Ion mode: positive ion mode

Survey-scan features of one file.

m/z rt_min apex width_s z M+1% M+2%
269.937 0.70 1.0e2 4 - - -
110.002 0.71 8.4e2 3 - - -
640.835 0.71 6.1e2 4 1 64 52
182.958 0.71 5.7e2 4 - - -
638.838 0.71 5.0e2 3 - - -
639.836 0.71 4.4e2 3 - - -
382.907 0.71 3.5e2 4 - - -
224.985 0.71 2.7e2 4 - - -
225.982 0.71 2.5e2 4 1 22 -
184.959 0.71 2.1e2 4 - - -
183.960 0.71 2.0e2 4 - - -
413.859 0.71 1.9e2 3 - - -
383.910 0.71 1.8e2 3 - - -
254.936 0.71 1.8e2 4 - - -
669.787 0.71 1.8e2 4 - - -
670.787 0.71 1.7e2 3 - - -
128.023 0.71 1.6e2 4 - - -
151.037 0.71 1.5e2 4 - - -
410.901 0.71 1.4e2 4 - - -
385.903 0.71 1.3e2 5 - - -
524.867 0.71 1.2e2 4 - - -
270.938 0.71 1.1e2 3 - - -
527.861 0.71 9.8e1 2 - - -
611.846 0.71 9.6e1 3 - - -
610.848 0.71 9.3e1 3 - - -
411.899 0.71 9.1e1 4 - - -
296.931 0.71 8.7e1 4 - - -
223.981 0.72 6.6e2 4 - - -
200.969 0.72 4.0e2 4 - - -
384.908 0.72 2.3e2 3 - - -
268.939 0.72 2.1e2 4 - - -
213.912 0.72 1.8e2 4 - - -
114.992 0.72 1.8e2 4 - - -
202.969 0.72 1.5e2 4 - - -
201.970 0.72 1.4e2 4 - - -
111.012 0.73 3.7e2 5 - - -
112.009 0.73 3.5e2 5 - - -
140.964 0.73 1.6e2 3 - - -
412.900 0.73 1.1e2 4 - - -
671.787 0.74 1.6e2 4 - - -
320.849 0.76 1.1e3 2 1 20 48
488.758 0.77 2.6e2 2 - - -
528.719 0.78 2.0e2 3 - - -
444.770 0.78 1.3e2 3 - - -
694.630 0.78 1.3e2 3 - - -
358.816 0.78 1.2e2 2 - - -
276.863 0.78 8.5e1 3 - - -
542.693 0.79 1.0e3 3 - - -
458.741 0.79 8.2e2 3 - - -
544.692 0.79 6.0e2 3 - - -
460.740 0.79 3.7e2 3 - - -
374.791 0.79 1.8e2 3 - - -
190.910 0.79 1.3e2 3 - - -
610.671 0.79 1.3e2 2 - - -
628.650 0.79 9.1e1 4 - - -
290.833 0.79 2.9e3 2 1 5 35
206.876 0.79 1.7e3 3 - - -
122.925 0.79 1.0e3 3 - - -
208.881 0.79 5.6e2 3 - - -
124.926 0.79 2.1e2 3 - - -
294.835 0.79 1.6e2 3 - - -
464.703 0.79 1.4e2 2 - - -
212.845 0.80 4.7e2 3 - - -
448.721 0.80 2.2e2 3 - - -
112.900 0.81 6.5e2 2 - - -
208.969 0.81 5.3e2 2 - - -
175.117 0.82 3.1e2 3 - - -
204.867 0.82 1.7e2 2 - - -
185.030 0.83 5.6e2 4 - - -
171.016 0.83 9.8e1 3 - - -
184.071 0.84 1.1e2 3 - - -
446.736 0.84 1.1e2 3 - - -
105.115 0.84 9.8e1 3 - - -
174.895 0.85 1.7e2 5 - - -
102.059 0.85 1.4e2 4 - - -
104.074 0.86 2.4e2 3 1 11 -
147.076 0.87 4.6e2 4 - - -
305.125 0.87 8.6e1 5 - - -
219.023 0.88 1.7e2 5 - - -
455.085 0.89 1.5e3 3 1 18 14
138.054 0.90 3.3e2 3 - - -
705.129 0.92 3.4e2 3 - - -
343.107 0.92 2.9e2 3 - - -
163.060 0.92 1.2e2 3 - - -
652.181 0.92 1.1e2 3 - - -
361.117 0.92 9.0e1 2 - - -
543.093 0.93 1.2e3 3 1 25 14
276.106 0.93 7.1e2 3 - - -
490.146 0.93 5.0e2 3 - - -
325.096 0.93 4.8e2 3 - - -
503.176 0.93 3.8e2 3 - - -
348.055 0.93 2.9e2 3 1 13 -
127.041 0.93 2.7e2 3 - - -
161.091 0.93 2.3e2 3 - - -
123.059 0.93 1.7e2 2 - - -
145.051 0.93 1.6e2 2 - - -
685.192 0.93 1.1e2 2 - - -
261.029 0.93 1.0e2 3 - - -
136.065 0.93 9.2e1 2 - - -
523.152 0.93 8.7e1 2 - - -
263.008 0.94 3.9e2 10 - - -
490.150 0.94 3.5e2 4 - - -
1407.290 0.94 1.5e2 3 1 68 -
476.134 0.94 1.4e2 5 - - -
1066.227 0.94 1.2e2 2 1 62 -
484.085 0.94 1.2e2 3 - - -
1750.380 0.94 1.0e2 3 - - -
381.044 0.95 3.4e3 10 - - -
382.056 0.95 1.3e3 7 - - -
383.056 0.95 9.3e2 5 1 18 -
365.085 0.95 5.5e2 5 1 17 -
723.140 0.95 5.5e2 3 1 31 -
460.174 0.95 3.6e2 4 1 22 -
366.095 0.95 9.9e1 3 - - -
738.098 0.95 9.3e1 4 - - -
185.006 0.96 2.3e2 3 - - -
118.089 0.97 2.9e2 4 - - -
623.017 0.97 2.6e2 3 - - -
859.059 0.97 1.1e2 7 - - -
242.980 0.98 6.0e2 4 - - -
280.936 0.98 1.7e2 3 - - -
169.012 0.98 8.4e1 3 - - -
516.973 0.99 1.7e2 8 1 16 -
263.009 1.21 1.3e2 8 - - -
543.096 1.22 1.3e2 5 - - -
276.110 1.23 2.0e2 4 - - -
118.089 1.32 2.6e2 3 1 7 -
348.053 1.33 3.3e2 3 - - -
484.085 1.33 2.1e2 2 - - -
161.092 1.34 1.7e2 2 - - -
185.004 1.34 4.3e2 5 1 11 -
133.035 1.43 1.3e2 6 - - -
150.059 1.44 1.9e2 7 1 12 -
462.955 1.50 1.1e2 4 - - -
242.982 1.51 2.6e2 6 - - -
169.011 1.51 2.4e2 4 - - -
113.030 1.51 1.0e2 6 - - -
129.021 1.53 1.3e2 5 - - -
393.965 1.53 1.3e2 6 - - -
437.950 1.53 1.3e2 4 - - -
438.958 1.53 1.0e2 5 - - -
393.959 1.55 1.2e2 6 - - -
337.073 1.58 9.0e1 7 - - -
130.053 1.64 1.3e2 11 - - -
322.069 1.80 3.2e2 3 2 33 -
643.121 1.80 2.0e2 3 1 40 19
330.045 1.81 2.1e2 4 - - -
332.119 1.83 2.8e2 4 - - -
332.122 1.84 2.2e2 3 1 21 -
113.038 1.84 2.6e2 4 1 8 5
229.149 1.84 8.6e1 11 - - -
101.027 1.87 1.4e2 5 - - -
182.074 1.88 7.4e2 5 - - -
165.051 1.88 5.0e2 5 - - -
613.116 1.88 3.1e2 3 - - -
136.076 1.88 3.0e2 5 1 16 -
183.082 1.88 1.3e2 5 - - -
147.046 1.88 1.2e2 4 - - -
269.150 1.88 1.1e2 4 - - -
307.066 1.89 2.8e2 4 1 26 -
346.040 1.89 2.2e2 3 - - -
123.048 1.89 1.1e2 5 - - -
132.100 1.95 4.8e2 2 - - -
348.053 1.95 3.8e2 3 - - -
268.072 1.98 1.8e3 2 - - -
269.098 1.98 8.8e2 4 1 17 -
136.060 1.98 7.0e2 2 - - -
268.571 1.98 1.6e2 3 - - -
132.097 2.05 6.9e2 3 - - -
152.055 2.05 4.9e2 4 1 9 -
284.088 2.05 3.5e2 5 - - -
133.108 2.05 1.0e2 4 - - -
334.148 2.13 1.5e2 4 - - -
229.148 2.16 1.3e2 5 - - -
261.138 2.19 1.3e2 3 - - -
160.076 2.27 1.3e2 3 - - -
351.088 2.27 9.7e1 4 - - -
203.134 2.27 1.1e2 4 - - -
189.121 2.32 9.7e1 3 - - -
374.089 2.36 2.9e2 3 - - -
217.149 2.38 1.2e2 3 - - -
305.108 2.42 1.3e2 3 - - -
321.083 2.42 1.1e2 4 - - -
247.123 2.45 1.3e2 3 - - -
167.090 2.55 2.9e2 3 - - -
121.086 2.55 2.2e2 3 - - -
131.052 2.55 1.1e2 3 - - -
745.316 2.60 9.0e1 6 - - -
384.098 2.64 1.9e2 3 - - -
203.136 2.66 1.2e2 3 - - -
369.982 2.66 8.6e1 4 - - -
281.140 2.67 1.8e2 4 1 17 -
441.124 2.70 1.7e2 2 1 26 -
220.110 2.71 4.5e2 2 - - -
219.128 2.73 2.7e2 2 - - -
203.136 2.85 2.2e2 3 - - -
233.145 2.85 1.5e2 3 - - -
219.046 2.85 1.5e2 4 - - -
235.139 2.89 1.3e2 3 1 15 -
363.146 2.90 1.7e2 3 - - -
319.122 2.93 1.7e2 3 - - -
350.054 2.93 1.2e2 3 - - -
243.127 2.93 1.1e2 3 - - -
335.095 2.93 9.2e1 3 - - -
135.104 2.93 8.4e1 3 - - -
298.084 3.04 2.9e2 3 - - -
231.164 3.09 1.3e2 3 - - -
235.137 3.09 3.4e2 3 - - -
229.148 3.10 1.3e2 7 - - -
206.098 3.19 1.1e2 4 - - -
205.091 3.20 6.5e2 2 - - -
189.067 3.20 2.5e2 3 - - -
593.157 3.20 3.8e2 3 1 35 -
353.071 3.22 1.7e2 4 - - -
406.115 3.22 1.7e2 3 - - -
249.068 3.22 1.3e2 4 - - -
483.019 3.22 1.1e2 3 - - -
411.067 3.22 8.5e1 3 - - -
307.155 3.23 2.3e2 4 - - -
727.158 3.27 1.1e2 4 - - -
757.164 3.34 1.9e2 3 1 41 -
231.163 3.35 3.9e2 3 1 20 -
177.055 3.37 1.0e2 4 - - -
190.049 3.38 9.3e1 4 - - -
249.155 3.41 1.1e2 3 - - -
787.162 3.46 8.4e1 4 - - -
611.120 3.50 9.3e1 4 - - -
438.166 3.57 2.9e2 6 - - -
581.104 3.60 4.4e3 3 1 35 11
613.094 3.60 9.3e1 5 - - -
693.025 3.60 8.8e1 5 - - -
580.101 3.61 9.9e1 3 - - -
295.154 3.65 8.4e1 3 - - -
611.115 3.68 8.9e1 3 - - -
595.125 3.77 4.3e2 3 1 24 -
1214.099 3.79 1.1e2 3 1 121 64
581.074 3.80 7.3e3 2 - - -
582.112 3.80 5.0e3 4 1 36 9
1741.273 3.80 4.8e2 3 1 84 45
1161.190 3.80 4.7e2 3 1 59 25
563.098 3.80 3.0e2 3 - - -
579.097 3.80 2.0e2 4 - - -
582.340 3.80 8.7e1 4 - - -
582.482 3.80 8.4e1 4 - - -
580.102 3.81 2.9e2 4 - - -
613.101 3.81 2.0e2 7 1 34 -
597.104 3.81 8.8e1 6 - - -
603.093 3.81 8.5e1 5 - - -
581.103 3.85 4.7e3 4 - - -
245.178 3.86 3.1e2 3 - - -
563.104 3.86 1.7e2 4 - - -
1145.205 3.87 1.2e2 3 1 56 -
566.118 3.88 2.2e3 3 1 30 6
547.107 3.88 2.0e2 3 - - -
233.078 3.90 1.3e2 2 - - -
723.036 3.90 1.0e2 2 - - -
612.123 3.92 4.7e3 3 1 35 9
449.081 3.92 3.9e2 3 - - -
643.110 3.92 1.7e2 4 1 37 -
664.025 3.92 1.6e2 4 - - -
665.033 3.92 1.6e2 3 1 30 -
612.687 3.92 1.4e2 3 - - -
1275.134 3.92 1.4e2 2 - - -
633.101 3.92 8.9e1 4 - - -
1832.297 3.92 8.8e1 2 - - -
610.110 3.93 2.8e2 4 - - -
1221.214 3.93 2.1e2 3 1 76 45
609.104 3.93 1.6e2 3 - - -
1274.113 3.93 1.4e2 3 - - -
757.163 3.97 2.1e2 3 1 36 -
728.159 3.97 8.7e1 3 - - -
595.121 3.99 3.7e2 3 1 33 -
652.759 4.03 1.6e2 3 1 38 -
653.268 4.03 1.0e2 3 - - -
245.179 4.05 2.7e2 3 - - -
565.073 4.06 6.9e3 2 - - -
567.117 4.06 2.4e3 4 1 19 -
1693.293 4.06 7.9e2 3 1 89 43
547.106 4.06 7.1e2 4 1 33 8
1129.204 4.06 5.8e2 3 1 56 -
565.803 4.06 4.2e2 2 - - -
566.823 4.06 2.6e2 3 - - -
567.798 4.06 2.4e2 3 - - -
566.639 4.06 2.3e2 4 - - -
1976.336 4.06 2.2e2 2 1 39 -
1975.849 4.06 1.9e2 3 - - -
1182.111 4.06 1.8e2 4 1 96 41
568.280 4.06 1.3e2 3 - - -
565.678 4.06 1.3e2 2 - - -
568.760 4.06 1.1e2 2 - - -
339.056 4.08 3.2e2 3 - - -
587.098 4.08 9.1e1 10 - - -
787.157 4.09 9.2e1 3 - - -
611.116 4.10 1.8e2 4 1 31 -
322.163 4.11 1.4e2 3 - - -
449.074 4.12 2.2e3 3 - - -
450.083 4.13 6.3e2 4 - - -
618.024 4.14 9.2e1 3 - - -
1129.202 4.15 1.1e2 4 - - -
566.119 4.16 3.0e3 6 1 30 -
547.107 4.16 3.2e2 4 1 30 16
318.168 4.16 3.2e2 3 1 23 -
1182.115 4.16 9.0e1 3 1 110 -
587.104 4.17 8.8e1 5 - - -
551.098 4.18 2.1e3 3 1 32 9
303.131 4.18 8.6e1 4 - - -
535.108 4.19 3.9e2 3 1 24 -
595.120 4.21 3.6e3 3 - - -
463.086 4.24 2.7e3 2 - - -
464.096 4.24 9.3e2 3 1 25 -
445.086 4.24 3.0e2 3 - - -
237.182 4.25 9.7e1 4 - - -
1837.211 4.28 8.5e1 2 1 61 -
596.123 4.29 6.2e3 4 1 44 -
433.087 4.29 8.0e2 3 - - -
595.830 4.29 2.7e2 2 - - -
596.681 4.29 2.6e2 4 - - -
596.860 4.29 2.3e2 3 - - -
1784.320 4.29 1.3e2 3 - - -
1189.210 4.29 1.2e2 3 - - -
552.277 4.29 1.1e2 4 - - -
1211.192 4.29 8.8e1 3 - - -
648.031 4.30 2.1e2 5 - - -
1242.129 4.30 1.8e2 4 1 112 54
617.106 4.30 1.1e2 5 - - -
649.038 4.30 1.7e2 5 1 35 27
481.199 4.34 1.1e2 2 - - -
535.110 4.35 3.9e2 3 1 27 -
785.152 4.35 9.7e1 2 - - -
815.161 4.35 3.6e2 3 1 39 21
395.078 4.37 1.0e2 3 - - -
179.068 4.38 2.9e2 3 - - -
385.146 4.38 2.0e2 4 - - -
197.077 4.38 2.0e2 3 - - -
105.038 4.38 1.3e2 3 - - -
568.177 4.38 9.3e1 4 - - -
757.137 4.39 1.3e3 3 1 38 -
565.116 4.39 5.8e2 3 - - -
401.140 4.39 3.3e2 3 1 31 -
586.204 4.39 1.7e2 3 - - -
533.166 4.39 1.6e2 3 - - -
567.139 4.39 8.8e1 3 - - -
626.132 4.41 6.3e3 4 1 37 10
787.146 4.41 1.2e3 3 1 42 15
463.096 4.41 4.2e2 4 1 27 -
626.722 4.41 2.5e2 3 - - -
482.209 4.41 2.1e2 3 - - -
679.046 4.41 1.6e2 2 1 35 31
678.039 4.41 1.6e2 2 - - -
647.110 4.41 9.7e1 5 - - -
463.092 4.42 4.0e2 4 1 28 -
536.106 4.45 3.3e3 3 1 27 6
517.097 4.45 1.9e2 4 1 26 -
557.090 4.45 1.1e2 3 - - -
1069.184 4.45 9.8e1 3 - - -
634.016 4.45 8.5e1 4 - - -
609.137 4.46 5.4e2 3 - - -
480.195 4.46 2.2e2 3 - - -
480.190 4.46 2.3e2 5 - - -
579.132 4.48 2.1e2 3 - - -
737.029 4.48 1.0e2 4 3 67 -
683.094 4.52 1.9e3 3 1 31 10
332.187 4.52 4.5e2 3 - - -
653.088 4.52 2.0e2 2 1 32 -
336.179 4.52 9.0e1 3 - - -
565.114 4.53 2.0e3 3 1 31 8
715.085 4.53 9.9e1 3 - - -
279.161 4.55 1.4e2 4 - - -
433.087 4.56 7.7e2 3 - - -
434.096 4.56 2.0e2 3 - - -
346.196 4.57 5.2e2 2 - - -
609.138 4.57 4.2e2 3 1 32 17
350.194 4.57 9.6e1 3 - - -
347.152 4.62 2.2e2 2 - - -
581.111 4.62 1.4e2 2 - - -
401.135 4.62 1.1e2 3 - - -
370.223 4.63 1.0e2 2 - - -
163.132 4.63 9.3e1 2 - - -
639.108 4.63 1.3e3 3 1 30 9
369.101 4.63 1.1e2 3 - - -
193.083 4.63 1.0e2 4 - - -
670.119 4.65 2.2e3 3 - - -
503.159 4.65 5.2e2 3 1 35 -
1337.203 4.65 3.3e2 3 1 57 -
701.101 4.65 1.2e2 4 - - -
323.113 4.65 1.2e2 3 - - -
593.111 4.66 1.4e2 3 - - -
346.197 4.66 1.1e2 3 - - -
668.104 4.66 1.1e2 4 - - -
447.086 4.69 3.6e3 2 - - -
448.103 4.69 1.5e3 4 - - -
429.093 4.69 7.5e2 4 1 28 7
947.098 4.69 1.2e2 3 - - -
946.089 4.69 9.9e1 2 - - -
915.149 4.70 1.6e2 4 - - -
469.080 4.70 9.8e1 5 - - -
463.095 4.72 3.8e2 3 - - -
449.080 4.73 8.3e2 2 1 29 -
639.144 4.73 4.1e2 3 1 33 -
479.093 4.76 1.2e2 3 - - -
